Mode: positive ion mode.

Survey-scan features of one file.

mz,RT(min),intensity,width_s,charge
628.863,4.16,2.5e4,1,-
531.058,4.16,2.5e4,2,-
755.059,4.16,2.3e4,2,-
746.833,4.16,2.0e4,1,-
744.662,4.17,4.8e4,2,-
745.260,4.17,4.6e4,2,-
753.469,4.17,4.5e4,2,-
753.077,4.17,4.2e4,2,-
635.072,4.17,4.2e4,2,-
629.215,4.17,4.2e4,2,-
936.583,4.17,4.1e4,3,-
550.770,4.17,3.9e4,1,-
754.067,4.17,3.9e4,2,-
543.629,4.17,3.9e4,2,-
754.658,4.17,3.8e4,2,-
936.330,4.17,3.7e4,2,2
541.762,4.17,3.6e4,2,-
544.759,4.17,3.6e4,1,-
635.216,4.17,3.6e4,2,3
541.047,4.17,3.4e4,1,-
937.822,4.17,3.4e4,2,-
537.759,4.17,3.4e4,2,-
632.881,4.17,3.3e4,2,-
636.366,4.17,2.7e4,2,-
543.335,4.17,2.6e4,2,-
549.072,4.17,2.4e4,1,-
547.626,4.17,2.3e4,2,-
753.862,4.17,5.6e4,2,1
556.913,4.17,5.6e4,3,-
637.901,4.17,5.6e4,2,3
762.468,4.17,5.5e4,2,1
549.919,4.17,5.4e4,3,-
762.670,4.17,5.4e4,2,1
761.475,4.17,5.3e4,3,-
550.485,4.17,5.2e4,2,-
635.389,4.17,5.1e4,3,3
761.676,4.17,5.0e4,2,-
642.226,4.17,4.7e4,2,-
639.556,4.17,4.7e4,2,-
762.272,4.17,4.2e4,2,1
556.629,4.17,4.1e4,2,-
643.057,4.17,4.1e4,2,-
646.894,4.17,4.0e4,2,3
761.880,4.17,3.9e4,2,-
649.726,4.17,3.9e4,2,2
762.870,4.17,3.8e4,2,-
947.588,4.17,3.7e4,2,-
544.900,4.17,3.6e4,2,-
557.480,4.17,3.6e4,2,-
550.340,4.17,3.5e4,2,-
947.339,4.17,3.4e4,2,2
948.576,4.17,3.3e4,2,-
633.718,4.17,3.3e4,2,2
557.058,4.17,3.1e4,2,-
551.047,4.17,3.0e4,1,-
550.915,4.17,2.5e4,2,-
636.716,4.17,2.4e4,2,-
761.276,4.17,2.4e4,1,-
648.725,4.17,2.4e4,2,-
552.925,4.17,2.4e4,1,-
723.439,4.17,2.3e4,3,-
641.716,4.17,2.1e4,1,-
771.475,4.18,5.3e4,2,-
780.277,4.18,4.5e4,2,-
549.627,4.18,4.5e4,2,-
642.076,4.18,4.5e4,2,-
640.218,4.18,4.3e4,2,1
556.204,4.18,4.2e4,2,-
555.924,4.18,4.2e4,2,-
644.738,4.18,4.0e4,2,-
557.623,4.18,3.7e4,2,-
771.078,4.18,3.6e4,1,-
553.772,4.18,3.6e4,2,-
649.405,4.18,3.5e4,2,-
780.478,4.18,3.5e4,2,-
553.629,4.18,3.5e4,2,-
656.902,4.18,3.4e4,2,3
561.788,4.18,3.4e4,2,-
550.067,4.18,3.4e4,2,-
771.675,4.18,3.2e4,2,-
958.594,4.18,3.2e4,2,-
642.893,4.18,3.1e4,2,3
559.776,4.18,3.1e4,2,-
556.347,4.18,3.0e4,1,-
636.568,4.18,3.0e4,2,-
560.774,4.18,2.8e4,2,-
959.836,4.18,2.8e4,2,-
565.628,4.18,2.7e4,2,-
958.342,4.18,2.7e4,2,-
647.373,4.18,2.5e4,1,-
657.376,4.18,2.3e4,1,-
555.778,4.18,2.2e4,1,-
562.498,4.18,5.7e4,2,-
659.751,4.18,5.6e4,2,3
569.352,4.18,5.4e4,2,-
568.933,4.18,5.3e4,2,-
653.406,4.18,5.3e4,2,3
556.062,4.18,5.3e4,2,-
562.351,4.18,5.2e4,2,-
569.491,4.18,5.0e4,2,-
563.204,4.18,5.0e4,2,-
780.083,4.18,4.9e4,2,1
556.778,4.18,4.6e4,3,-
770.284,4.18,4.5e4,2,-
569.636,4.18,4.2e4,2,-
788.092,4.18,4.2e4,2,-
562.639,4.18,4.1e4,2,-
779.089,4.18,4.1e4,2,-
657.729,4.18,4.0e4,2,1
652.083,4.18,4.0e4,2,3
568.083,4.18,4.0e4,2,1
567.935,4.18,3.9e4,2,-
653.582,4.18,3.8e4,2,-
654.728,4.18,3.8e4,2,-
569.206,4.18,3.7e4,2,-
787.895,4.18,3.6e4,2,-
563.915,4.18,3.5e4,2,-
659.919,4.18,3.5e4,2,-
572.636,4.18,3.4e4,2,-
562.206,4.18,3.3e4,1,-
571.933,4.18,3.3e4,2,-
781.271,4.18,3.2e4,2,-
561.931,4.18,3.0e4,2,-
566.349,4.18,3.0e4,2,-
656.735,4.18,2.9e4,2,-
969.346,4.18,2.8e4,2,-
779.486,4.18,2.8e4,2,-
970.844,4.18,2.7e4,2,-
788.686,4.18,2.7e4,2,-
571.786,4.18,2.6e4,2,-
789.284,4.18,2.5e4,2,-
980.607,4.18,2.5e4,2,-
980.351,4.18,2.4e4,2,2
576.483,4.18,2.4e4,3,-
981.845,4.18,2.3e4,2,-
658.378,4.18,2.2e4,2,-
660.241,4.19,5.7e4,2,2
575.082,4.19,5.7e4,2,-
575.638,4.19,5.1e4,2,-
569.498,4.19,5.0e4,2,-
668.741,4.19,4.9e4,2,2
661.406,4.19,4.6e4,2,-
668.577,4.19,4.5e4,2,3
581.506,4.19,4.1e4,2,-
666.924,4.19,4.1e4,2,-
788.886,4.19,4.0e4,2,-
570.061,4.19,3.5e4,2,-
572.784,4.19,3.5e4,2,-
581.653,4.19,3.1e4,2,-
796.899,4.19,3.0e4,2,-
569.781,4.19,3.0e4,2,-
572.493,4.19,2.9e4,2,-
662.234,4.19,2.9e4,2,-
574.235,4.19,2.9e4,2,-
578.632,4.19,2.8e4,2,-
576.630,4.19,2.8e4,2,-
578.086,4.19,2.6e4,2,-
666.753,4.19,2.6e4,2,-
662.068,4.19,2.6e4,2,-
789.878,4.19,2.5e4,2,-
664.734,4.19,2.5e4,3,2
660.911,4.19,2.4e4,2,-
565.924,4.19,2.4e4,2,-
580.508,4.19,2.3e4,2,-
574.085,4.19,2.3e4,2,-
981.597,4.19,2.3e4,2,-
991.616,4.19,2.3e4,2,-
578.482,4.19,2.1e4,1,-
570.348,4.19,2.0e4,2,-
560.347,4.19,1.7e4,2,-
582.076,4.19,5.5e4,2,-
578.785,4.19,4.0e4,2,-
574.793,4.19,4.0e4,2,-
674.262,4.19,4.0e4,2,3
797.698,4.19,3.9e4,1,-
581.790,4.19,3.9e4,2,-
582.778,4.19,3.8e4,2,-
675.913,4.19,3.7e4,2,3
797.891,4.19,3.5e4,2,1
582.215,4.19,3.3e4,2,-
568.500,4.19,3.2e4,2,-
674.913,4.19,3.1e4,2,-
806.695,4.19,3.0e4,2,-
580.805,4.19,3.0e4,2,-
675.747,4.19,2.9e4,2,2
796.699,4.19,2.8e4,2,-
672.240,4.19,2.8e4,2,-
664.092,4.19,2.7e4,2,-
805.704,4.19,2.6e4,2,-
576.207,4.19,2.5e4,3,-
584.791,4.19,2.5e4,2,-
579.483,4.19,2.4e4,2,-
575.355,4.19,2.4e4,2,-
665.733,4.19,2.3e4,3,-
991.364,4.19,2.2e4,2,-
797.495,4.19,2.2e4,2,-
580.941,4.19,2.1e4,2,-
992.606,4.19,2.0e4,1,-
671.597,4.19,2.0e4,1,-
671.742,4.19,2.0e4,2,-
678.745,4.19,1.9e4,2,-
992.857,4.19,1.8e4,1,-
679.099,4.19,1.8e4,2,-
583.482,4.19,1.8e4,1,-
587.651,4.20,5.5e4,3,-
581.220,4.20,5.4e4,2,-
581.939,4.20,5.1e4,2,-
588.215,4.20,5.0e4,2,-
587.511,4.20,5.0e4,2,-
587.797,4.20,4.9e4,2,-
682.422,4.20,4.7e4,2,3
683.255,4.20,4.5e4,2,-
586.945,4.20,4.4e4,2,-
681.763,4.20,4.1e4,2,2
581.085,4.20,4.0e4,2,-
681.597,4.20,3.7e4,2,3
588.502,4.20,3.6e4,2,-
582.637,4.20,3.3e4,2,-
588.089,4.20,3.3e4,2,-
586.798,4.20,3.2e4,2,-
689.105,4.20,3.1e4,2,2
674.097,4.20,2.9e4,2,3
587.368,4.20,2.8e4,2,-
588.638,4.20,2.7e4,2,-
593.246,4.20,2.6e4,2,-
806.493,4.20,2.6e4,2,1
815.302,4.20,2.5e4,2,-
676.741,4.20,2.5e4,2,-
584.943,4.20,2.3e4,2,-
585.784,4.20,2.2e4,2,-
591.641,4.20,2.2e4,2,-
814.305,4.20,2.1e4,2,-
585.636,4.20,2.0e4,2,-
595.364,4.20,2.0e4,3,-
684.244,4.20,1.9e4,1,-
814.707,4.20,1.9e4,2,-
816.495,4.20,1.7e4,2,-
823.315,4.20,1.6e4,2,-
598.342,4.20,1.4e4,2,-
593.946,4.20,5.7e4,2,-
593.796,4.20,5.5e4,2,-
594.654,4.20,5.1e4,2,-
588.364,4.20,4.4e4,2,-
594.794,4.20,4.1e4,2,-
600.096,4.20,3.9e4,3,-
689.759,4.20,3.9e4,2,3
594.096,4.20,3.8e4,2,-
689.926,4.20,3.8e4,2,2
600.234,4.20,3.4e4,2,-
599.951,4.20,3.3e4,2,-
690.755,4.20,3.3e4,2,-
587.094,4.20,2.8e4,2,-
593.095,4.20,2.8e4,2,-
593.658,4.20,2.7e4,2,-
597.643,4.20,2.6e4,2,1
597.795,4.20,2.6e4,2,-
815.503,4.20,2.5e4,2,-
824.305,4.20,2.3e4,1,1
689.268,4.20,2.3e4,2,3
595.215,4.20,2.3e4,2,-
814.510,4.20,2.1e4,2,-
698.260,4.20,2.0e4,2,-
599.522,4.20,2.0e4,2,-
690.256,4.20,1.8e4,2,-
696.930,4.20,1.8e4,2,3
592.947,4.20,1.8e4,2,-
832.118,4.20,1.7e4,2,-
833.113,4.20,1.4e4,2,-
832.322,4.20,1.4e4,2,-
113.963,4.20,1.2e4,89,-
600.799,4.21,4.4e4,2,1
600.947,4.21,3.9e4,2,-
607.233,4.21,3.2e4,2,-
600.655,4.21,3.0e4,2,-
605.815,4.21,2.8e4,2,-
607.090,4.21,2.7e4,2,-
601.649,4.21,2.7e4,2,-
601.085,4.21,2.6e4,2,-
600.377,4.21,2.5e4,2,-
605.958,4.21,2.5e4,2,-
606.955,4.21,2.4e4,2,-
607.800,4.21,2.3e4,2,-
705.266,4.21,2.2e4,3,-
696.437,4.21,2.1e4,2,3
600.517,4.21,2.0e4,2,-
696.611,4.21,1.9e4,2,-
703.775,4.21,1.9e4,2,-
603.801,4.21,1.8e4,2,-
609.649,4.21,1.8e4,2,-
705.430,4.21,1.8e4,2,-
607.651,4.21,1.7e4,2,-
603.647,4.21,1.6e4,2,-
841.914,4.21,1.6e4,2,-
599.668,4.21,1.5e4,2,-
589.784,4.21,1.5e4,1,-
606.107,4.21,1.4e4,2,-
597.099,4.21,1.4e4,2,-
604.495,4.21,1.3e4,2,-
693.759,4.21,1.3e4,1,-
609.955,4.21,1.2e4,2,-
696.112,4.21,1.1e4,1,-
606.521,4.21,3.4e4,2,-
606.377,4.21,3.4e4,2,1
612.666,4.21,3.1e4,2,-
613.518,4.21,2.8e4,2,-
704.607,4.21,2.7e4,2,-
613.378,4.21,2.7e4,3,-
606.805,4.21,2.7e4,2,-
613.665,4.21,2.2e4,2,-
619.666,4.21,2.1e4,2,-
605.670,4.21,2.1e4,2,-
612.109,4.21,2.1e4,2,-
613.107,4.21,2.0e4,2,-
599.381,4.21,2.0e4,2,-
618.813,4.21,1.9e4,2,-
703.613,4.21,1.9e4,2,2
606.235,4.21,1.9e4,2,-
599.804,4.21,1.7e4,2,-
614.087,4.21,1.5e4,2,-
712.764,4.21,1.3e4,2,-
850.727,4.21,1.2e4,2,-
610.956,4.21,1.1e4,2,-
623.358,4.21,9.1e3,2,-
612.814,4.22,3.2e4,2,-
618.964,4.22,2.8e4,2,-
619.813,4.22,2.4e4,2,-
612.959,4.22,2.3e4,2,-
619.111,4.22,2.3e4,3,-
611.959,4.22,2.1e4,2,-
619.962,4.22,2.0e4,2,-
625.957,4.22,1.7e4,2,-
711.122,4.22,1.7e4,2,2
613.805,4.22,1.7e4,2,-
618.261,4.22,1.7e4,2,-
719.115,4.22,1.5e4,2,3
612.257,4.22,1.5e4,2,-
625.819,4.22,1.5e4,2,-
615.960,4.22,1.4e4,2,-
620.660,4.22,1.3e4,2,-
712.935,4.22,1.3e4,2,-
613.947,4.22,1.3e4,2,-
850.523,4.22,1.3e4,2,-
726.448,4.22,1.3e4,2,3
718.281,4.22,1.3e4,1,-
718.445,4.22,1.3e4,2,-
727.443,4.22,1.1e4,2,-
859.330,4.22,1.1e4,2,-
471.182,4.22,1.1e4,2,-
622.951,4.22,1.1e4,1,-
625.675,4.22,1.0e4,2,-
255.942,4.22,9.8e3,2,-
625.393,4.23,1.8e4,2,-
625.115,4.23,1.6e4,2,-
626.243,4.23,1.3e4,2,-
631.969,4.23,1.2e4,2,-
727.279,4.23,1.1e4,2,-
632.385,4.23,1.1e4,2,-
719.939,4.23,1.0e4,2,-
733.784,4.23,9.4e3,2,-
726.277,4.23,9.3e3,2,3
725.788,4.23,9.2e3,1,-
725.625,4.23,8.2e3,1,-
620.379,4.23,8.2e3,2,-
868.333,4.23,7.8e3,2,-
631.683,4.23,1.7e4,2,-
624.684,4.23,1.3e4,2,-
637.973,4.23,1.3e4,2,-
632.246,4.23,1.1e4,2,-
632.531,4.23,1.1e4,1,-
630.971,4.23,1.0e4,2,-
632.105,4.23,9.5e3,1,-
639.390,4.23,8.3e3,2,-
632.957,4.23,8.2e3,2,-
272.933,4.23,7.9e3,17,-
638.120,4.23,7.5e3,2,-
644.829,4.23,7.2e3,2,-
740.464,4.23,7.2e3,1,-
740.639,4.23,5.9e3,2,-
637.827,4.24,1.2e4,2,-
733.131,4.24,7.1e3,1,-
650.548,4.24,6.3e3,2,-
643.978,4.24,5.8e3,2,-
581.239,4.24,5.1e3,1,-
741.287,4.24,7.3e3,2,-
644.125,4.24,7.2e3,2,-
650.691,4.24,6.5e3,1,-
644.399,4.24,5.6e3,2,-
645.106,4.24,5.6e3,2,-
650.406,4.24,5.2e3,1,-
656.839,4.24,4.9e3,1,-
571.982,4.24,4.8e3,1,-
455.290,4.26,1.4e4,2,-
929.219,4.27,8.0e3,5,-
231.907,4.27,6.1e3,7,-
479.145,4.28,2.6e4,3,1
470.138,4.28,6.0e3,2,-
439.165,4.28,5.6e3,3,-
472.133,4.28,5.3e3,2,-
429.240,4.28,7.2e3,2,-
929.041,4.29,7.0e3,5,-
